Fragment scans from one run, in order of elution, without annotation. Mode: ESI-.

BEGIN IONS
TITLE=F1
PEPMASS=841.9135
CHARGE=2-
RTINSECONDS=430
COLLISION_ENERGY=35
149.5714 6
149.5936 10
149.6006 14
149.6084 24
149.6162 33
149.6245 32
149.6324 21
149.6397 11
149.6546 6
178.2976 11
240.1343 8
531.2296 9
542.4948 6
562.1733 6
567.3243 27
750.3557 33
750.8575 18
758.8688 22
759.3723 15
810.8931 8
820.3947 7
829.4653 7
832.9048 32
833.4069 33
841.9106 100
859.5578 6
926.4777 12
1088.1058 6
END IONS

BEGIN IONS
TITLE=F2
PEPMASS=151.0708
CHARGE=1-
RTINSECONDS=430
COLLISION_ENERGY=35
44.9739 2
44.9977 4
63.0495 3
64.9020 4
74.0549 3
85.9104 3
86.0508 33
87.8949 3
88.0665 100
102.9991 3
106.0769 69
151.0700 9
END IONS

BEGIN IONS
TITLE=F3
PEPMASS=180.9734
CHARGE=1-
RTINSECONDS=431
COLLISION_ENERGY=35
41.0172 1
44.0254 1
44.9977 100
49.0035 32
50.9675 1
54.0156 1
66.9986 3
67.0186 2
68.9953 13
86.9859 1
90.9039 3
92.9194 15
92.9933 43
93.0506 1
94.9934 2
104.9952 3
112.9849 5
117.0155 1
132.9899 3
136.9829 16
END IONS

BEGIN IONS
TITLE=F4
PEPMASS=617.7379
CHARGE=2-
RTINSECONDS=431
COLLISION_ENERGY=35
96.0088 2
113.0353 2
127.0509 7
128.0349 4
137.0716 4
164.0712 5
166.0617 3
167.0457 5
184.0722 7
185.0561 2
194.0928 2
238.0827 3
265.1298 23
283.1401 32
380.1561 2
397.1830 13
435.2023 1
479.1923 14
494.1987 2
590.2239 2
599.7253 2
608.2350 4
608.7305 23
609.2292 12
617.7354 100
706.2341 2
723.2607 4
820.2765 4
END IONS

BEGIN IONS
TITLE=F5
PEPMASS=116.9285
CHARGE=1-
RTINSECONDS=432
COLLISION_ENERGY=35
59.0133 1
66.9985 1
71.0498 1
73.0290 6
99.9252 100
116.9278 57
END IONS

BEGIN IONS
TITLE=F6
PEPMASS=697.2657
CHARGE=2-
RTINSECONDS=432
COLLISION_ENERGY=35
96.0087 5
127.0508 9
128.0348 5
137.0715 8
167.0456 9
178.2917 4
184.0722 8
265.1297 41
266.1328 6
283.1400 60
284.1431 7
331.1405 7
380.1562 9
397.1831 9
496.2183 3
607.2510 18
608.2532 8
637.2616 8
638.2655 4
679.2535 5
679.7483 8
680.2474 5
688.2590 30
688.7563 32
689.2556 14
697.2650 100
864.3033 4
978.3464 4
END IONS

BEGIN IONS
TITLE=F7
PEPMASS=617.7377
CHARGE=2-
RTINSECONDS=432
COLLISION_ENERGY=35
96.0088 7
113.0353 6
127.0509 24
128.0349 18
137.0716 15
164.0713 19
166.0617 12
167.0457 17
184.0722 22
185.0562 6
194.0929 7
238.0827 8
265.1298 71
266.1329 23
283.1401 93
284.1433 29
397.1830 35
398.1858 18
479.1921 29
480.1952 26
600.2266 8
608.2346 8
609.2319 100
609.7322 45
610.2307 14
619.2386 15
724.2634 9
821.2792 11
END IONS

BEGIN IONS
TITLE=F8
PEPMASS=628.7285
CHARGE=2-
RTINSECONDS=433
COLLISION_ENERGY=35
96.0087 2
113.0352 2
127.0508 4
137.0715 5
164.0711 2
167.0455 3
184.0721 4
194.0928 2
206.0539 2
265.1296 23
283.1400 32
335.0964 2
397.1829 12
444.1531 4
479.1919 2
501.1740 17
502.1767 2
519.1845 3
609.2255 2
619.7214 22
620.2206 6
628.7261 100
648.2265 3
727.2327 2
728.2170 2
745.2426 7
842.2584 5
860.2693 2
END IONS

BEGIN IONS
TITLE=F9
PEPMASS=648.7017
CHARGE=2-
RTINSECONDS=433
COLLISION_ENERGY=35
127.0507 12
137.0715 14
167.0456 9
184.0721 13
265.1295 74
283.1399 100
284.1432 8
397.1827 41
423.0892 10
479.1918 20
523.1086 27
591.1349 13
621.1868 10
621.6830 85
622.1841 20
626.2521 9
630.1910 20
630.6885 98
631.1889 29
634.1398 17
635.1278 26
639.1953 14
639.6938 68
640.1937 19
648.6989 85
652.1506 10
653.1389 16
846.1829 22
END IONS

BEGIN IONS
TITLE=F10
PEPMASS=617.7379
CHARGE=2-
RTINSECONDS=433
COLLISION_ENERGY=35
127.0509 17
128.0349 13
137.0717 8
164.0713 13
166.0617 7
167.0458 10
178.2960 17
184.0723 16
238.0829 5
265.1299 44
266.1330 19
267.1350 5
283.1402 55
284.1434 26
285.1451 7
397.1832 16
398.1859 12
479.1927 16
480.1956 17
481.1987 11
600.7288 7
609.2347 7
609.7334 72
610.2338 34
619.2396 100
619.7407 9
821.2790 4
822.2831 5
END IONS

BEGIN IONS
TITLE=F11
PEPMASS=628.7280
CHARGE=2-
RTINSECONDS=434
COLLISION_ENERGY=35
113.0352 7
127.0509 16
137.0716 17
164.0713 7
166.0617 7
167.0457 14
178.2939 10
184.0723 12
194.0930 7
206.0540 11
265.1299 78
266.1331 21
283.1402 100
284.1436 29
335.0966 7
397.1833 32
398.1862 15
444.1534 9
445.1573 7
501.1744 36
502.1774 30
520.1886 6
620.2231 80
620.7237 40
631.2178 13
745.2449 10
746.2468 18
843.2637 11
END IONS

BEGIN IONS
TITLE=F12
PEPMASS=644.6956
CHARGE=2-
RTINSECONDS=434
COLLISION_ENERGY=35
127.0506 4
137.0713 5
149.6043 4
149.6138 8
149.6242 8
149.6341 6
167.0459 3
184.0719 5
265.1293 21
266.1330 3
283.1397 31
380.1554 3
397.1825 7
479.1919 3
533.1113 6
548.1591 3
548.6616 3
613.1910 3
622.1959 22
622.6974 20
623.1976 4
635.1874 4
635.6884 9
636.1855 4
644.6934 100
662.1537 3
777.1799 3
874.1984 2
END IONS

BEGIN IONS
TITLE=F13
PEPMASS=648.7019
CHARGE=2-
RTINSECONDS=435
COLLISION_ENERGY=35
127.0508 11
137.0713 15
167.0457 11
178.2964 64
184.0721 11
265.1294 69
266.1331 16
283.1399 81
284.1429 16
397.1832 25
398.1859 13
423.0891 11
479.1916 17
523.1083 15
524.1099 15
591.1336 9
613.1774 10
622.1845 61
622.6844 45
631.1901 100
631.6887 55
634.1394 9
635.1294 12
636.1357 11
640.1941 69
640.6931 53
654.1418 9
847.1819 20
END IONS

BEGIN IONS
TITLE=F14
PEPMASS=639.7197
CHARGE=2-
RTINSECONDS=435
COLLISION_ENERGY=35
127.0507 2
137.0713 3
149.6018 3
149.6113 6
149.6214 8
149.6315 5
149.6405 3
178.2971 2
184.0716 3
206.0539 3
250.0435 2
265.1292 18
283.1397 20
397.1829 10
444.1520 3
479.1917 2
501.1740 12
512.2086 2
523.1555 2
629.7164 4
630.2155 4
630.7119 5
631.2090 3
639.7170 100
652.1948 3
767.2245 6
768.2339 2
864.2408 3
END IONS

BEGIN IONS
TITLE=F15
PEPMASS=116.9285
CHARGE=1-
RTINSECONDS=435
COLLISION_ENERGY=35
59.0133 1
66.9985 1
71.0498 2
73.0290 5
99.9252 100
116.9279 60
END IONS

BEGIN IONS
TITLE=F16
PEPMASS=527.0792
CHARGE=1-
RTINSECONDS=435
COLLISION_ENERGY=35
63.9620 2
92.0500 2
156.0117 100
157.0150 1
252.0437 67
253.0471 2
END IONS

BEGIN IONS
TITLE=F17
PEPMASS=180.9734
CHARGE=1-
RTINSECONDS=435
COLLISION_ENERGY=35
44.9977 100
49.0035 27
66.9985 3
67.0186 2
68.9952 10
68.9975 2
78.9569 1
90.9037 4
92.9194 17
92.9932 37
94.9934 2
104.9953 2
112.9849 5
132.9900 1
136.9084 1
136.9828 15
180.9728 1
END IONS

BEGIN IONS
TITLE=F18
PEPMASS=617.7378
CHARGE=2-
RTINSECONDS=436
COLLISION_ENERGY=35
96.0087 6
127.0508 14
128.0348 12
137.0715 8
164.0711 13
166.0616 7
167.0456 11
184.0721 14
185.0561 5
238.0825 6
265.1296 52
266.1327 4
283.1400 77
284.1430 5
380.1562 7
397.1828 24
479.1920 31
480.1952 5
494.1988 4
600.2194 6
608.2347 9
608.7302 25
609.2250 57
609.7254 12
617.7352 100
706.2349 6
723.2608 9
820.2761 11
END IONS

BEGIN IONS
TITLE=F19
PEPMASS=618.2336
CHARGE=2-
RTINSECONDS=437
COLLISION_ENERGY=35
96.0086 12
127.0506 17
128.0346 16
137.0714 15
149.6105 13
149.6203 15
149.6300 12
164.0709 13
166.0615 9
167.0453 14
184.0720 19
238.0825 7
265.1294 68
266.1328 19
283.1397 100
284.1429 30
380.1561 14
397.1833 12
479.1920 27
480.1946 22
600.7199 9
609.2374 8
609.7255 84
610.2261 44
619.7347 8
707.2393 10
724.2626 8
821.2803 17
END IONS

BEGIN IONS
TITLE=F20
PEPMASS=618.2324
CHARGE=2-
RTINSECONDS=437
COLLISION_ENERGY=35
96.0088 4
127.0509 9
128.0349 7
137.0716 6
164.0712 8
166.0616 5
167.0457 7
178.3009 3
184.0721 9
185.0562 3
238.0826 4
265.1296 36
283.1400 51
284.1431 4
380.1561 7
397.1828 13
479.1918 20
480.1953 3
494.1989 2
600.2178 4
608.2347 7
608.7297 16
609.2246 39
609.7247 8
618.2306 100
706.2343 4
723.2601 5
820.2759 7
END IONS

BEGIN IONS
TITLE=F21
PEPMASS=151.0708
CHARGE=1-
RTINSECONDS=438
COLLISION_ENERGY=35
43.9252 3
86.0508 40
88.0665 100
88.0993 3
92.0266 7
94.9481 4
94.9568 5
106.0769 75
108.9564 4
151.0699 13
END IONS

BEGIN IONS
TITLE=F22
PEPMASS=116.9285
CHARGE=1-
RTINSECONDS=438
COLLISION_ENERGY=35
59.0134 2
71.0498 2
73.0290 6
99.9252 100
116.9279 62
END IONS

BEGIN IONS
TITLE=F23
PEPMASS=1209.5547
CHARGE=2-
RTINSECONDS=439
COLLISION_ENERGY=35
113.0351 5
134.4500 4
331.1404 11
374.1459 5
428.1567 4
524.3191 8
542.1995 7
549.3148 6
566.3408 39
567.3428 10
591.2638 8
669.2271 5
687.2373 11
699.2369 4
717.2477 21
718.2502 6
925.4922 12
926.4946 5
1109.4941 4
1118.0049 4
1133.0094 4
1192.0421 5
1192.5419 4
1200.5475 35
1201.0480 52
1201.5491 36
1209.5515 100
1517.7612 4
END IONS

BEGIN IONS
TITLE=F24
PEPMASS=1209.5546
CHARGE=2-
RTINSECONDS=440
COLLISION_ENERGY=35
134.5614 5
149.6025 4
149.6117 7
149.6217 10
149.6316 7
331.1409 7
524.3189 7
525.3222 5
566.3401 23
567.3431 16
568.3456 7
592.2660 5
687.2370 6
688.2390 6
717.2474 12
718.2493 10
719.2512 6
925.4901 5
926.4898 5
927.4955 5
1119.0083 6
1180.0349 5
1193.0497 5
1202.0481 65
1202.5493 32
1203.0490 13
1211.5541 100
1212.0560 42
END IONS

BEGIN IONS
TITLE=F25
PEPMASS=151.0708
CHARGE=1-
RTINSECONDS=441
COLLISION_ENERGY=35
62.9475 3
68.0955 3
86.0508 39
88.0665 100
106.0770 77
151.0702 9
END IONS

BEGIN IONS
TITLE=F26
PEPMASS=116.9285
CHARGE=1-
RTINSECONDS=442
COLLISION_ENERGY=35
59.0134 2
66.9985 1
71.0498 2
73.0290 7
99.9252 100
116.9278 54
END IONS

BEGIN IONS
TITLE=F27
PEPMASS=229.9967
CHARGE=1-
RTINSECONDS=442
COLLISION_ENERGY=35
43.9066 4
50.9768 4
87.0111 5
104.9122 4
114.0216 20
115.0296 23
135.0119 5
141.0087 15
147.0193 13
161.0149 100
161.9886 17
162.0226 17
178.0176 5
178.9913 8
209.9895 10
213.7984 4
224.1670 5
229.9956 35
END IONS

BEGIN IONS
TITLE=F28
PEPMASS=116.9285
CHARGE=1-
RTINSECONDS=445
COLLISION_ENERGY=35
66.9985 1
71.0498 2
73.0290 6
99.9252 100
116.9279 54
END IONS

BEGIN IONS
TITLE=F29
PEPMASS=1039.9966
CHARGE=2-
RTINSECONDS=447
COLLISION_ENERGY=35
115.5545 3
178.2968 16
300.1666 5
331.1408 4
524.3186 4
542.2002 3
549.3131 2
566.3405 19
687.2369 3
717.2475 6
821.3738 3
925.4913 8
926.4931 3
971.9583 3
972.4600 3
986.9612 8
987.4619 7
995.9682 3
996.4668 5
1009.4739 2
1017.9802 16
1018.4811 17
1030.9869 7
1031.4857 5
1039.9926 100
1256.6769 16
1257.6764 6
1310.8676 2
END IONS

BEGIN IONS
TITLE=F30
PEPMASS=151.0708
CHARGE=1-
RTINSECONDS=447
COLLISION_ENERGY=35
44.9978 3
50.9667 4
74.0722 4
82.0045 3
86.0508 45
88.0665 100
96.0211 4
106.0769 67
107.0498 5
126.0731 4
151.0698 8
END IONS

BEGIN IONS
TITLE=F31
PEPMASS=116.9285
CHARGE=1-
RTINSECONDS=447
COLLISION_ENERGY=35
66.9985 2
71.0497 2
73.0290 5
99.9252 100
116.9279 57
END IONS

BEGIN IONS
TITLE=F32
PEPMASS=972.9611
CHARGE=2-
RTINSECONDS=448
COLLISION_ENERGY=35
109.0162 6
178.2915 5
178.3017 4
244.0603 8
474.2091 4
524.3179 4
566.3402 24
567.3418 4
591.2633 8
749.8645 5
750.3648 4
758.3773 15
758.8781 6
872.3979 3
880.9120 5
881.4138 6
890.4196 5
890.9219 3
925.4914 13
926.4959 3
941.9401 5
950.9453 5
951.4482 4
954.9482 4
955.4459 5
963.9535 44
964.4545 31
972.9581 100
END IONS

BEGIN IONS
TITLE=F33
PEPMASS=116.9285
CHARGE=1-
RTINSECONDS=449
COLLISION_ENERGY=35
59.0135 4
71.0499 6
73.0291 11
100.9254 100
END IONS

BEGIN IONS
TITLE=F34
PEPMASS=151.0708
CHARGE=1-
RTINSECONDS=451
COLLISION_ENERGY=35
40.9449 4
44.9978 5
75.0047 6
82.9936 5
86.0509 32
88.0665 100
90.0490 3
106.0770 71
130.0993 3
147.9484 3
151.0700 10
END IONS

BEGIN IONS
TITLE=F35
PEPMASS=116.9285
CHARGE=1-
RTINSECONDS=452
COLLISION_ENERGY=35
59.0134 1
66.9985 2
71.0497 2
73.0290 6
99.9252 100
116.9279 58
END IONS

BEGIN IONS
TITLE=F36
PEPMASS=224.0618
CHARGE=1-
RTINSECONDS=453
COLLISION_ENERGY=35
50.9945 2
52.9740 2
61.9880 2
79.9572 4
89.0962 2
96.9595 100
116.8392 2
208.9756 2
224.0615 3
END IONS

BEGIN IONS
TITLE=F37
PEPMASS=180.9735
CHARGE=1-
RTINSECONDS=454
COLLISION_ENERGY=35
44.9977 100
49.0035 27
65.0027 2
66.9986 3
68.9953 15
90.9039 4
92.9194 12
92.9932 48
94.9934 2
104.9954 4
112.9850 4
132.9904 3
132.9960 2
136.9829 17
178.0391 2
END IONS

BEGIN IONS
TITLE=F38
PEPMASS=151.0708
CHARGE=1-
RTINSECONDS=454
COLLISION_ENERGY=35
44.9978 4
75.0049 5
86.0509 33
88.0665 100
90.9987 6
101.1217 3
106.0770 65
142.0566 3
151.0700 7
END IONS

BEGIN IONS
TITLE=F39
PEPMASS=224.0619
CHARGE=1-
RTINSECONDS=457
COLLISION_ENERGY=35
50.9899 1
79.9568 4
89.9165 2
92.9953 1
95.1321 1
96.9595 100
224.0612 2
END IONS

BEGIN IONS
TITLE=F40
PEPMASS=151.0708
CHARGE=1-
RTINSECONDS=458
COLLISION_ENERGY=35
44.9978 6
54.9985 4
55.9111 3
75.0048 7
86.0508 37
88.0665 100
90.9984 3
106.0770 59
151.0700 11
END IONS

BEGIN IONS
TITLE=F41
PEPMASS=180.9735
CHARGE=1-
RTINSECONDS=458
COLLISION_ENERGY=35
40.9434 1
42.0357 1
44.9977 100
49.0035 28
51.0527 1
66.9986 3
68.9953 18
90.9039 3
92.0884 1
92.9194 16
92.9932 47
101.0275 1
104.9954 3
112.9849 5
132.9899 2
136.9828 17
138.8367 1
END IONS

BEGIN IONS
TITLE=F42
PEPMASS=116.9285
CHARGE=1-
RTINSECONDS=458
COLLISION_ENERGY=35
59.0135 1
66.9985 2
71.0498 1
73.0290 5
99.9252 100
116.9279 60
END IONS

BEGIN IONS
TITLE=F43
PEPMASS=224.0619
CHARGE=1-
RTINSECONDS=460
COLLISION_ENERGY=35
48.0257 1
52.0258 1
79.9568 6
89.9166 2
96.9595 100
224.0608 2
END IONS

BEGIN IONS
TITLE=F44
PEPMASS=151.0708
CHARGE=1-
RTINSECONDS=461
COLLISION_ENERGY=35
44.9978 4
54.9986 4
66.9984 4
75.0048 7
82.9933 5
86.0509 41
88.0665 100
90.9984 6
102.9992 4
106.0770 69
107.0498 4
151.0703 11
END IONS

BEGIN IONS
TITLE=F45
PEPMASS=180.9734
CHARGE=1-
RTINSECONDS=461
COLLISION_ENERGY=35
44.9977 100
49.0035 26
66.9987 3
68.9953 23
78.0545 1
90.9037 4
92.9194 15
92.9932 43
94.9933 3
104.9951 3
109.8807 1
112.9851 5
115.0489 2
120.9383 1
130.9919 2
132.9902 3
136.9829 18
141.1189 2
143.9186 1
END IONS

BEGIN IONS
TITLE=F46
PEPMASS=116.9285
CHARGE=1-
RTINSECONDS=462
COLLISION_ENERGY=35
59.0134 1
66.9985 2
71.0498 1
73.0290 4
99.9252 100
116.9279 59
END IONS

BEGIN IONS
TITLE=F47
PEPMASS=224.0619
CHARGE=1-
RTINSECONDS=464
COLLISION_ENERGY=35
77.9884 1
79.9568 4
89.9164 1
92.9951 1
95.9516 2
96.9595 100
131.9845 1
224.0611 6
END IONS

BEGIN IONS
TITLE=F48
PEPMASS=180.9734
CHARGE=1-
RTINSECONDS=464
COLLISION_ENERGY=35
44.9977 100
49.0035 24
55.0724 1
66.9986 3
68.9953 20
74.0539 1
86.9859 2
90.9038 3
91.9045 2
92.9194 15
92.9932 38
93.0340 2
94.9936 3
97.9565 1
104.9953 3
112.9850 6
121.0389 1
132.9900 5
136.9829 18
163.8936 1
END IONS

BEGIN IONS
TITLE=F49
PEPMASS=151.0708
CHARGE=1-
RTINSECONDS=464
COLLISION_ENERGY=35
52.0470 3
54.9986 5
73.9854 3
75.0048 4
82.9936 4
86.0508 35
88.0665 100
90.9986 6
96.0836 3
102.9994 4
106.0769 68
107.1361 3
111.0049 5
129.9350 3
139.8672 3
151.0702 12
END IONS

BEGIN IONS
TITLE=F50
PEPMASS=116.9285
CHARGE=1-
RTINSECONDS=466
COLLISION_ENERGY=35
66.9985 1
71.0498 1
73.0290 6
99.9252 100
116.9279 61
END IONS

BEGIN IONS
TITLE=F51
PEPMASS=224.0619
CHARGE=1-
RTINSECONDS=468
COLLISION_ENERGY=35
76.9415 1
79.9569 4
89.9165 2
96.9595 100
224.0613 3
END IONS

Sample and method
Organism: Homo sapiens
Acquired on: Thermo Orbitrap Fusion Lumos Tribrid
Preparation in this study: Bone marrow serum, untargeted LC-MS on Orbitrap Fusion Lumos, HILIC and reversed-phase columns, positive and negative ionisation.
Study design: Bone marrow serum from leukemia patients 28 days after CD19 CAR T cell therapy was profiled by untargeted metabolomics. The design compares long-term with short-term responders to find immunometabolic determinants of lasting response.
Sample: material: bone marrow serum; clinical group: leukemia, long-term responder to CD19 CAR T therapy; treatment: CD19 CAR T cell therapy; method: reversed-phase negative; time: day 28 after CAR T infusion
Study: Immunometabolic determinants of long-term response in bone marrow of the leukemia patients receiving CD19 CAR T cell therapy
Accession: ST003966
